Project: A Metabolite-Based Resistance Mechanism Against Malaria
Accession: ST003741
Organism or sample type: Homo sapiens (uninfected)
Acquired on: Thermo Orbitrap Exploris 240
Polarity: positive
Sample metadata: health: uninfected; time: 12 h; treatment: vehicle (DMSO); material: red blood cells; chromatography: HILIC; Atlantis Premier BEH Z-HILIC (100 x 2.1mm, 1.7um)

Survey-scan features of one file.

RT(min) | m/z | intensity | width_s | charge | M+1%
14.60 | 800.313 | 1.0e5 | 16 | - | -
14.60 | 897.761 | 7.1e4 | 11 | - | -
14.61 | 843.331 | 2.7e5 | 6 | - | -
14.61 | 846.885 | 2.4e5 | 4 | - | -
14.61 | 759.251 | 2.4e5 | 8 | - | -
14.61 | 894.172 | 1.8e5 | 6 | - | -
14.61 | 885.520 | 1.6e5 | 6 | 1 | 47
14.61 | 795.526 | 1.3e5 | 13 | - | -
14.61 | 800.261 | 1.3e5 | 6 | - | -
14.61 | 890.293 | 1.2e5 | 15 | - | -
14.61 | 846.663 | 1.2e5 | 32 | - | -
14.61 | 894.466 | 1.2e5 | 18 | - | -
14.61 | 892.820 | 1.1e5 | 41 | - | -
14.61 | 798.632 | 1.0e5 | 15 | - | -
14.61 | 840.109 | 8.9e4 | 13 | - | -
14.61 | 895.407 | 8.6e4 | 14 | - | -
14.61 | 846.495 | 7.6e4 | 14 | - | -
14.61 | 688.638 | 7.0e4 | 8 | - | -
14.61 | 802.367 | 6.1e4 | 6 | - | -
14.63 | 891.764 | 1.8e5 | 6 | - | -
14.63 | 839.054 | 1.3e5 | 6 | - | -
14.63 | 891.466 | 1.3e5 | 11 | - | -
14.63 | 894.347 | 1.2e5 | 5 | - | -
14.63 | 797.684 | 1.1e5 | 22 | - | -
14.63 | 798.527 | 1.1e5 | 11 | - | -
14.63 | 887.938 | 8.0e4 | 7 | - | -
14.63 | 794.102 | 7.6e4 | 9 | - | -
14.64 | 841.778 | 2.7e5 | 10 | 1 | 64
14.64 | 74.060 | 1.5e5 | 260 | - | -
14.64 | 756.399 | 9.0e4 | 14 | - | -
14.64 | 888.407 | 7.6e4 | 18 | - | -
14.66 | 893.587 | 2.2e5 | 14 | - | -
14.66 | 846.719 | 1.6e5 | 10 | - | -
14.66 | 891.584 | 1.3e5 | 22 | - | -
14.66 | 797.632 | 1.3e5 | 29 | - | -
14.66 | 759.702 | 1.2e5 | 17 | - | -
14.66 | 893.995 | 1.2e5 | 15 | - | -
14.66 | 794.577 | 1.0e5 | 12 | - | -
14.66 | 888.997 | 9.8e4 | 23 | - | -
14.66 | 794.471 | 8.4e4 | 9 | - | -
14.66 | 802.471 | 7.9e4 | 7 | - | -
14.66 | 840.832 | 7.8e4 | 5 | - | -
14.66 | 846.163 | 7.3e4 | 9 | - | -
14.66 | 844.942 | 7.3e4 | 9 | - | -
14.66 | 886.469 | 6.6e4 | 5 | - | -
14.66 | 854.270 | 6.3e4 | 9 | - | -
14.67 | 796.421 | 1.7e5 | 17 | - | -
14.67 | 889.998 | 1.4e5 | 8 | - | -
14.67 | 796.052 | 1.4e5 | 30 | - | -
14.67 | 799.685 | 1.3e5 | 6 | - | -
14.69 | 797.946 | 1.6e5 | 14 | - | -
14.69 | 889.646 | 1.6e5 | 11 | - | -
14.69 | 892.879 | 1.4e5 | 19 | - | -
14.69 | 894.055 | 1.3e5 | 16 | - | -
14.69 | 844.831 | 1.1e5 | 16 | - | -
14.69 | 805.530 | 9.2e4 | 9 | - | -
14.69 | 857.868 | 8.9e4 | 19 | - | -
14.70 | 723.478 | 2.0e5 | 5 | - | -
14.70 | 839.497 | 1.6e5 | 12 | - | -
14.70 | 840.887 | 1.3e5 | 17 | - | -
14.70 | 838.608 | 1.1e5 | 17 | - | -
14.70 | 839.719 | 9.8e4 | 6 | - | -
14.70 | 794.733 | 9.7e4 | 6 | - | -
14.70 | 888.938 | 9.1e4 | 12 | - | -
14.70 | 847.052 | 7.8e4 | 11 | - | -
14.72 | 850.225 | 1.8e5 | 6 | - | -
14.72 | 857.769 | 1.4e5 | 17 | - | -
14.72 | 757.651 | 1.4e5 | 14 | - | -
14.72 | 894.289 | 1.3e5 | 16 | - | -
14.72 | 794.155 | 1.3e5 | 8 | - | -
14.72 | 793.892 | 1.0e5 | 20 | - | -
14.72 | 795.578 | 9.8e4 | 14 | - | -
14.72 | 882.408 | 8.9e4 | 7 | - | -
14.73 | 797.737 | 2.0e5 | 15 | - | -
14.73 | 796.473 | 1.4e5 | 20 | - | -
14.73 | 845.886 | 6.7e4 | 17 | - | -
14.75 | 896.525 | 1.6e5 | 27 | - | -
14.75 | 758.201 | 1.2e5 | 6 | - | -
14.75 | 837.887 | 1.2e5 | 28 | - | -
14.75 | 758.750 | 1.1e5 | 8 | - | -
14.75 | 887.524 | 1.1e5 | 16 | - | -
14.75 | 885.464 | 9.6e4 | 6 | - | -
14.75 | 758.450 | 8.9e4 | 6 | - | -
14.77 | 797.579 | 2.5e5 | 6 | - | -
14.77 | 843.219 | 2.0e5 | 7 | - | -
14.77 | 846.998 | 1.6e5 | 18 | - | -
14.77 | 796.577 | 1.5e5 | 12 | - | -
14.77 | 756.550 | 1.4e5 | 8 | - | -
14.77 | 797.841 | 1.4e5 | 12 | - | -
14.77 | 842.944 | 1.4e5 | 19 | - | -
14.77 | 885.853 | 1.2e5 | 8 | - | -
14.77 | 793.839 | 1.1e5 | 8 | - | -
14.77 | 894.408 | 9.0e4 | 29 | - | -
14.77 | 887.584 | 9.0e4 | 11 | - | -
14.77 | 896.939 | 6.4e4 | 12 | - | -
14.77 | 800.368 | 6.1e4 | 5 | - | -
14.78 | 431.101 | 5.3e5 | 6 | - | -
14.78 | 427.094 | 5.1e5 | 6 | 1 | 14
14.78 | 723.239 | 1.9e5 | 7 | - | -
14.78 | 888.350 | 1.3e5 | 6 | - | -
14.78 | 797.894 | 1.2e5 | 14 | - | -
14.78 | 839.387 | 1.1e5 | 9 | - | -
14.78 | 896.761 | 1.1e5 | 12 | - | -
14.78 | 837.217 | 1.1e5 | 12 | - | -
14.78 | 453.083 | 9.7e4 | 6 | - | -
14.78 | 840.054 | 7.9e4 | 6 | - | -
14.78 | 806.421 | 6.4e4 | 7 | - | -
14.78 | 798.684 | 5.8e4 | 9 | - | -
14.80 | 838.997 | 2.0e5 | 18 | 1 | 28
14.80 | 887.409 | 1.7e5 | 6 | - | -
14.80 | 892.878 | 1.4e5 | 5 | 1 | 83
14.80 | 449.076 | 9.6e4 | 5 | - | -
14.80 | 886.468 | 8.6e4 | 10 | - | -
14.81 | 892.937 | 2.7e5 | 4 | - | -
14.81 | 798.474 | 1.7e5 | 18 | - | -
14.81 | 800.419 | 1.0e5 | 23 | - | -
14.81 | 794.892 | 1.0e5 | 11 | - | -
14.81 | 800.260 | 1.0e5 | 6 | - | -
14.81 | 893.818 | 9.6e4 | 26 | - | -
14.81 | 843.055 | 9.1e4 | 6 | - | -
14.83 | 758.499 | 1.9e5 | 18 | - | -
14.83 | 840.164 | 1.8e5 | 14 | - | -
14.83 | 802.314 | 1.5e5 | 9 | - | -
14.83 | 892.351 | 1.4e5 | 20 | - | -
14.83 | 888.527 | 1.1e5 | 9 | - | -
14.83 | 889.117 | 1.0e5 | 14 | - | -
14.83 | 794.102 | 9.9e4 | 6 | - | -
14.83 | 796.683 | 9.5e4 | 12 | - | -
14.83 | 802.155 | 6.8e4 | 11 | - | -
14.84 | 891.585 | 1.5e5 | 21 | - | -
14.84 | 151.096 | 1.0e5 | 280 | - | -
14.84 | 845.718 | 1.0e5 | 6 | - | -
14.84 | 136.061 | 1.0e5 | 357 | - | -
14.84 | 801.315 | 9.4e4 | 7 | - | -
14.84 | 805.794 | 6.8e4 | 7 | - | -
14.86 | 798.262 | 2.2e5 | 12 | - | -
14.86 | 798.579 | 1.3e5 | 18 | - | -
14.86 | 892.761 | 1.1e5 | 15 | - | -
14.86 | 892.469 | 8.6e4 | 9 | - | -
14.87 | 892.175 | 1.8e5 | 15 | - | -
14.87 | 800.155 | 1.8e5 | 29 | - | -
14.87 | 839.165 | 1.7e5 | 4 | 2 | 81
14.87 | 850.504 | 1.5e5 | 11 | - | -
14.87 | 882.575 | 1.2e5 | 17 | - | -
14.87 | 795.474 | 1.2e5 | 5 | - | -
14.87 | 845.828 | 9.7e4 | 13 | - | -
14.87 | 800.525 | 8.9e4 | 8 | - | -
14.89 | 723.288 | 2.6e5 | 6 | - | -
14.89 | 842.888 | 1.7e5 | 11 | - | -
14.89 | 805.529 | 1.6e5 | 33 | - | -
14.89 | 888.880 | 1.6e5 | 11 | - | -
14.89 | 885.742 | 1.3e5 | 16 | - | -
14.89 | 836.271 | 9.9e4 | 6 | - | -
14.89 | 886.524 | 9.7e4 | 8 | - | -
14.89 | 799.737 | 8.9e4 | 11 | - | -
14.89 | 74.098 | 6.8e4 | 6 | - | -
14.89 | 846.164 | 6.5e4 | 5 | - | -
14.90 | 842.721 | 2.9e5 | 5 | - | -
14.90 | 892.819 | 1.2e5 | 16 | - | -
14.90 | 794.417 | 1.2e5 | 14 | - | -
14.90 | 795.050 | 9.6e4 | 9 | - | -
14.90 | 759.800 | 9.6e4 | 5 | - | -
14.90 | 888.820 | 6.6e4 | 12 | - | -
14.92 | 721.239 | 3.9e5 | 5 | - | -
14.92 | 723.335 | 2.0e5 | 6 | - | -
14.92 | 756.400 | 2.0e5 | 12 | - | -
14.92 | 799.892 | 1.5e5 | 5 | - | -
14.92 | 800.314 | 1.2e5 | 7 | - | -
14.92 | 794.579 | 1.2e5 | 9 | - | -
14.92 | 850.225 | 1.2e5 | 7 | 3 | 103
14.92 | 802.471 | 1.1e5 | 13 | - | -
14.92 | 795.894 | 6.6e4 | 10 | - | -
14.93 | 842.443 | 3.1e5 | 8 | - | -
14.93 | 896.468 | 2.0e5 | 7 | - | -
14.93 | 798.053 | 2.0e5 | 9 | - | -
14.93 | 212.043 | 1.5e5 | 35 | - | -
14.93 | 887.585 | 1.5e5 | 9 | - | -
14.93 | 798.630 | 1.4e5 | 11 | - | -
14.93 | 793.944 | 1.3e5 | 5 | - | -
14.93 | 837.274 | 1.3e5 | 9 | - | -
14.93 | 894.586 | 1.1e5 | 14 | - | -
14.93 | 885.520 | 9.8e4 | 10 | - | -
14.93 | 424.101 | 8.6e4 | 7 | - | -
14.93 | 190.126 | 7.2e4 | 310 | - | -
14.93 | 846.499 | 6.6e4 | 4 | - | -
14.95 | 779.790 | 1.6e5 | 5 | - | -
14.95 | 890.117 | 1.5e5 | 12 | - | -
14.95 | 842.943 | 1.4e5 | 16 | - | -
14.95 | 758.399 | 1.4e5 | 10 | - | -
14.95 | 795.420 | 1.4e5 | 10 | - | -
14.95 | 798.946 | 8.3e4 | 19 | - | -
14.96 | 797.894 | 2.3e5 | 8 | - | -
14.96 | 891.353 | 2.0e5 | 4 | - | -
14.96 | 891.468 | 1.8e5 | 40 | - | -
14.96 | 838.052 | 1.7e5 | 19 | - | -
14.96 | 840.887 | 1.5e5 | 36 | - | -
14.96 | 758.650 | 1.3e5 | 9 | - | -
14.96 | 882.464 | 1.3e5 | 21 | - | -
14.96 | 793.840 | 1.1e5 | 16 | - | -
14.96 | 898.461 | 6.1e4 | 7 | - | -
14.98 | 888.938 | 1.3e5 | 17 | - | -
14.98 | 858.168 | 1.0e5 | 8 | - | -
14.98 | 795.840 | 9.8e4 | 9 | - | -
14.98 | 845.552 | 8.5e4 | 6 | - | -
15.00 | 842.221 | 2.4e5 | 25 | - | -
15.00 | 794.048 | 1.5e5 | 6 | - | -
15.00 | 843.330 | 1.4e5 | 14 | - | -
15.00 | 894.053 | 1.4e5 | 6 | - | -
15.00 | 793.156 | 1.4e5 | 12 | - | -
15.00 | 896.347 | 1.4e5 | 20 | - | -
15.00 | 840.831 | 9.4e4 | 8 | - | -
15.00 | 886.407 | 7.1e4 | 10 | - | -
15.00 | 801.417 | 6.5e4 | 12 | - | -
15.01 | 794.208 | 1.4e5 | 6 | - | -
15.01 | 892.233 | 1.4e5 | 24 | - | -
15.01 | 723.478 | 1.0e5 | 12 | - | -
15.01 | 893.586 | 1.0e5 | 14 | - | -
15.01 | 838.386 | 1.0e5 | 17 | - | -
15.01 | 760.198 | 8.7e4 | 8 | - | -
15.03 | 794.681 | 2.3e5 | 10 | - | -
15.03 | 798.684 | 1.7e5 | 9 | - | -
15.03 | 796.579 | 1.6e5 | 15 | - | -
15.03 | 894.407 | 1.4e5 | 11 | - | -
15.03 | 756.449 | 1.1e5 | 6 | - | -
15.03 | 250.177 | 8.4e4 | 73 | - | -
15.04 | 799.840 | 1.9e5 | 13 | - | -
15.04 | 850.225 | 1.3e5 | 7 | - | -
15.04 | 840.053 | 1.0e5 | 5 | - | -
15.04 | 843.163 | 9.3e4 | 6 | - | -
15.04 | 895.762 | 8.3e4 | 8 | - | -
15.04 | 888.411 | 8.2e4 | 7 | - | -
15.04 | 849.220 | 7.8e4 | 5 | - | -
15.04 | 61.039 | 7.6e4 | 124 | - | -
15.04 | 836.995 | 7.5e4 | 6 | - | -
15.06 | 846.885 | 1.7e5 | 6 | - | -
15.06 | 896.290 | 1.6e5 | 29 | - | -
15.06 | 837.941 | 1.5e5 | 9 | - | -
15.06 | 846.663 | 1.3e5 | 16 | - | -
15.06 | 846.607 | 1.2e5 | 17 | - | -
15.06 | 837.775 | 8.9e4 | 18 | - | -
15.06 | 889.115 | 8.4e4 | 9 | - | -
15.06 | 857.868 | 6.3e4 | 7 | - | -
15.07 | 844.551 | 2.9e5 | 8 | - | -
15.07 | 793.997 | 1.5e5 | 14 | - | -
15.07 | 839.610 | 1.5e5 | 5 | - | -
15.07 | 801.313 | 1.0e5 | 11 | - | -
15.07 | 857.065 | 8.1e4 | 8 | - | -
15.07 | 344.227 | 6.2e4 | 17 | - | -
15.09 | 799.105 | 4.1e5 | 6 | - | -
15.09 | 794.629 | 1.5e5 | 6 | - | -
15.09 | 888.526 | 1.4e5 | 10 | - | -
15.09 | 896.407 | 1.3e5 | 6 | - | -
15.09 | 758.349 | 1.2e5 | 9 | - | -
15.09 | 759.752 | 1.1e5 | 11 | - | -
15.09 | 839.164 | 1.1e5 | 9 | - | -
15.10 | 800.260 | 2.6e5 | 10 | - | -
15.10 | 846.718 | 2.0e5 | 17 | - | -
15.10 | 892.409 | 1.4e5 | 15 | - | -
15.10 | 210.109 | 1.4e5 | 83 | - | -
15.10 | 837.163 | 1.3e5 | 19 | - | -
15.10 | 839.999 | 1.1e5 | 9 | - | -
15.10 | 800.420 | 1.0e5 | 8 | - | -
15.10 | 758.449 | 9.6e4 | 8 | - | -
15.10 | 190.126 | 7.3e4 | 14 | - | -
15.12 | 798.473 | 1.7e5 | 9 | - | -
15.12 | 887.351 | 1.6e5 | 17 | - | -
15.12 | 799.996 | 1.5e5 | 32 | - | -
15.12 | 839.333 | 1.5e5 | 13 | - | -
15.12 | 756.551 | 1.4e5 | 7 | - | -
15.12 | 839.441 | 1.2e5 | 13 | 3 | 92
15.12 | 894.466 | 1.1e5 | 18 | - | -
15.12 | 886.465 | 1.1e5 | 10 | - | -
15.12 | 844.942 | 9.8e4 | 7 | - | -
15.12 | 836.228 | 9.7e4 | 8 | - | -
15.12 | 714.557 | 8.4e4 | 6 | - | -
15.13 | 891.763 | 2.2e5 | 6 | 1 | 54
15.13 | 839.218 | 1.5e5 | 5 | - | -
15.13 | 887.113 | 1.2e5 | 8 | - | -
15.13 | 805.422 | 1.1e5 | 15 | - | -
15.13 | 98.968 | 8.8e4 | 17 | - | -
15.13 | 714.725 | 8.7e4 | 12 | - | -
15.15 | 723.335 | 2.1e5 | 8 | - | -
15.15 | 805.476 | 1.9e5 | 10 | - | -
15.15 | 805.635 | 1.5e5 | 15 | - | -
15.15 | 839.497 | 1.5e5 | 7 | - | -
15.15 | 896.820 | 1.4e5 | 26 | - | -
15.15 | 844.164 | 1.3e5 | 20 | 1 | 73
15.15 | 885.687 | 1.1e5 | 24 | - | -
15.15 | 88.580 | 7.8e4 | 17 | - | -
15.15 | 352.245 | 7.3e4 | 56 | - | -
15.16 | 838.830 | 3.4e5 | 6 | 1 | 49
15.16 | 796.157 | 2.2e5 | 22 | - | -
15.16 | 887.290 | 1.7e5 | 28 | - | -
15.16 | 795.260 | 1.3e5 | 15 | - | -
15.16 | 795.631 | 8.7e4 | 6 | - | -
15.16 | 836.331 | 8.0e4 | 7 | - | -
15.16 | 894.641 | 6.8e4 | 7 | - | -
15.18 | 840.776 | 2.0e5 | 17 | - | -
15.18 | 840.721 | 1.9e5 | 16 | - | -
15.18 | 893.935 | 1.8e5 | 15 | - | -
15.18 | 794.945 | 1.7e5 | 6 | - | -
15.18 | 837.332 | 1.6e5 | 6 | 1 | 74
15.18 | 836.074 | 1.2e5 | 17 | - | -
15.18 | 795.158 | 1.0e5 | 6 | - | -
15.20 | 844.775 | 2.2e5 | 15 | - | -
15.20 | 888.232 | 2.0e5 | 6 | - | -
15.20 | 840.109 | 1.9e5 | 5 | - | -
15.20 | 798.684 | 1.7e5 | 8 | - | -
15.20 | 896.642 | 1.5e5 | 14 | - | -
15.20 | 795.524 | 1.5e5 | 18 | - | -
15.20 | 802.472 | 1.4e5 | 12 | - | -
15.20 | 796.000 | 1.4e5 | 9 | - | -
15.20 | 760.098 | 1.2e5 | 14 | - | -
15.20 | 882.409 | 1.2e5 | 29 | - | -
15.20 | 892.644 | 9.5e4 | 8 | - | -
15.20 | 845.274 | 8.6e4 | 7 | - | -
15.21 | 842.999 | 1.6e5 | 50 | - | -
15.21 | 838.442 | 1.4e5 | 14 | - | -
15.21 | 896.879 | 1.4e5 | 13 | - | -
15.21 | 847.051 | 1.3e5 | 7 | - | -
15.21 | 758.750 | 1.3e5 | 15 | - | -
15.21 | 760.148 | 1.2e5 | 8 | - | -
15.21 | 898.581 | 1.1e5 | 11 | - | -
15.23 | 843.443 | 5.0e5 | 7 | - | -
15.23 | 794.101 | 1.9e5 | 7 | - | -
15.23 | 779.882 | 1.5e5 | 31 | - | -
15.23 | 858.282 | 1.4e5 | 15 | - | -
15.23 | 844.831 | 1.4e5 | 20 | - | -
15.23 | 892.175 | 1.3e5 | 6 | - | -
15.23 | 779.973 | 1.3e5 | 6 | - | -
15.23 | 885.743 | 1.2e5 | 14 | - | -
15.23 | 798.788 | 1.2e5 | 8 | - | -
15.23 | 887.525 | 1.1e5 | 18 | - | -
15.24 | 797.632 | 2.2e5 | 17 | - | -
15.24 | 846.940 | 2.2e5 | 11 | - | -
15.24 | 885.577 | 1.8e5 | 16 | - | -
15.24 | 892.469 | 1.6e5 | 11 | - | -
15.24 | 896.408 | 1.6e5 | 7 | - | -
15.24 | 798.526 | 1.5e5 | 29 | - | -
15.24 | 847.108 | 1.4e5 | 15 | - | -
15.24 | 754.948 | 1.2e5 | 6 | - | -
15.26 | 889.585 | 2.6e5 | 22 | - | -
15.26 | 758.350 | 1.2e5 | 10 | - | -
15.26 | 850.560 | 1.2e5 | 7 | - | -
15.26 | 892.526 | 9.8e4 | 8 | - | -
15.27 | 759.200 | 3.9e5 | 7 | - | -
15.27 | 842.443 | 3.4e5 | 12 | - | -
15.27 | 844.055 | 2.8e5 | 7 | - | -
15.27 | 893.818 | 2.4e5 | 8 | - | -
15.27 | 891.294 | 1.9e5 | 6 | - | -
15.27 | 799.944 | 1.8e5 | 7 | - | -
15.27 | 847.217 | 1.2e5 | 12 | - | -
15.27 | 846.551 | 1.1e5 | 10 | - | -
15.27 | 890.234 | 1.1e5 | 6 | - | -
15.27 | 845.941 | 8.9e4 | 23 | - | -
15.29 | 405.009 | 5.1e5 | 8 | - | -
15.29 | 114.066 | 3.8e5 | 347 | - | -
15.29 | 887.996 | 2.3e5 | 10 | - | -
15.29 | 422.035 | 2.0e5 | 8 | - | -
15.29 | 890.115 | 1.9e5 | 5 | - | -
15.29 | 795.472 | 1.8e5 | 10 | - | -
15.29 | 802.366 | 1.7e5 | 16 | - | -
15.29 | 887.939 | 1.6e5 | 10 | - | -
15.29 | 793.944 | 1.5e5 | 7 | - | -
15.29 | 796.578 | 1.4e5 | 11 | - | -
15.29 | 794.208 | 1.4e5 | 11 | - | -
15.29 | 845.220 | 1.2e5 | 8 | - | -
15.29 | 896.290 | 1.0e5 | 5 | - | -
15.29 | 611.025 | 8.5e4 | 6 | - | -
15.30 | 846.830 | 3.5e5 | 4 | - | -
15.30 | 589.043 | 2.7e5 | 8 | - | -
15.30 | 850.392 | 2.5e5 | 21 | - | -
15.30 | 891.583 | 2.1e5 | 13 | - | -
15.30 | 805.582 | 2.0e5 | 34 | - | -
15.30 | 199.180 | 1.4e5 | 377 | - | -
15.30 | 758.151 | 1.4e5 | 12 | - | -
15.30 | 795.945 | 1.2e5 | 7 | - | -
15.30 | 839.944 | 1.1e5 | 8 | - | -
15.30 | 758.198 | 1.1e5 | 8 | - | -
15.30 | 889.409 | 1.0e5 | 13 | - | -
15.30 | 765.554 | 9.4e4 | 12 | - | -
15.32 | 894.348 | 2.8e5 | 14 | - | -
15.32 | 889.703 | 2.7e5 | 12 | - | -
15.32 | 850.336 | 2.3e5 | 14 | - | -
15.32 | 891.704 | 1.8e5 | 26 | - | -
15.32 | 795.366 | 1.6e5 | 11 | - | -
15.32 | 882.353 | 1.4e5 | 7 | - | -
15.32 | 887.879 | 9.5e4 | 17 | - | -
15.33 | 756.500 | 1.7e5 | 24 | - | -
15.33 | 839.221 | 1.4e5 | 25 | - | -
15.35 | 793.313 | 2.0e5 | 3 | - | -
15.35 | 797.684 | 1.9e5 | 20 | - | -
15.35 | 896.702 | 1.9e5 | 12 | - | -
15.35 | 844.108 | 1.9e5 | 12 | - | -
15.35 | 838.551 | 1.4e5 | 8 | - | -
15.35 | 837.053 | 1.4e5 | 17 | - | -
15.35 | 756.249 | 1.2e5 | 7 | - | -
15.35 | 887.113 | 1.1e5 | 8 | - | -
15.35 | 858.169 | 1.1e5 | 7 | - | -
15.35 | 800.471 | 1.0e5 | 16 | - | -
